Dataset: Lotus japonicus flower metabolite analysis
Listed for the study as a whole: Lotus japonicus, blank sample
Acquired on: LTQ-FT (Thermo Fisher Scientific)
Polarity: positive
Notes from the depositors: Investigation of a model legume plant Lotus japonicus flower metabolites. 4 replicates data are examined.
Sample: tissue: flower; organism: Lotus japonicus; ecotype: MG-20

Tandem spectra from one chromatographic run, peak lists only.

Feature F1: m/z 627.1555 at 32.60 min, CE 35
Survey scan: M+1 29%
++++ (50-100%): [303.068]
+++ (15-50%): [464.928]

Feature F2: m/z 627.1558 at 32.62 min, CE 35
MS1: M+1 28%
++++ (50-100%): [303.100]
+++ (15-50%): [464.978]

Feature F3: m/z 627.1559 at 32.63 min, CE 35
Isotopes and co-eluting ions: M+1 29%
++++ (50-100%): [303.070]
+++ (15-50%): [464.943]

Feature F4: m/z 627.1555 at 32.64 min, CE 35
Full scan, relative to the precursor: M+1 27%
++++ (50-100%): [303.110]
+++ (15-50%): [464.963]

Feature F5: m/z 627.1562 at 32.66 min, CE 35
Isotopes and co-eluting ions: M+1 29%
++++ (50-100%): [303.105]
+++ (15-50%): [465.036]

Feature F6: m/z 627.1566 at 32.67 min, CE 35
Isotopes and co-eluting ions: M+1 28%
++++ (50-100%): [303.061]
++ (4-15%): [464.948]

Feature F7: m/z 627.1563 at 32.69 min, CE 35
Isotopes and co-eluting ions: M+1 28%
++++ (50-100%): [303.110]
++ (4-15%): [464.952]

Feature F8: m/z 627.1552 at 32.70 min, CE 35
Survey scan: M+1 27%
++++ (50-100%): [303.066]
+++ (15-50%): [464.899]

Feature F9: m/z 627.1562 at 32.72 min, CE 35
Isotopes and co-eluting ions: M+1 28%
++++ (50-100%): [303.133]
+++ (15-50%): [464.927]

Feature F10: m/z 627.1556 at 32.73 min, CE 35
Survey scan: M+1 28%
++++ (50-100%): [303.085]
++ (4-15%): [464.880]

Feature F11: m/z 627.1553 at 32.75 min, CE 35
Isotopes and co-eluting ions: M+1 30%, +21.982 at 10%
++++ (50-100%): [303.107]
+++ (15-50%): [464.942]

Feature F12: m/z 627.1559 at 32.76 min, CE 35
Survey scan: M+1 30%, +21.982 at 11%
++++ (50-100%): [303.069]
+++ (15-50%): [464.905]
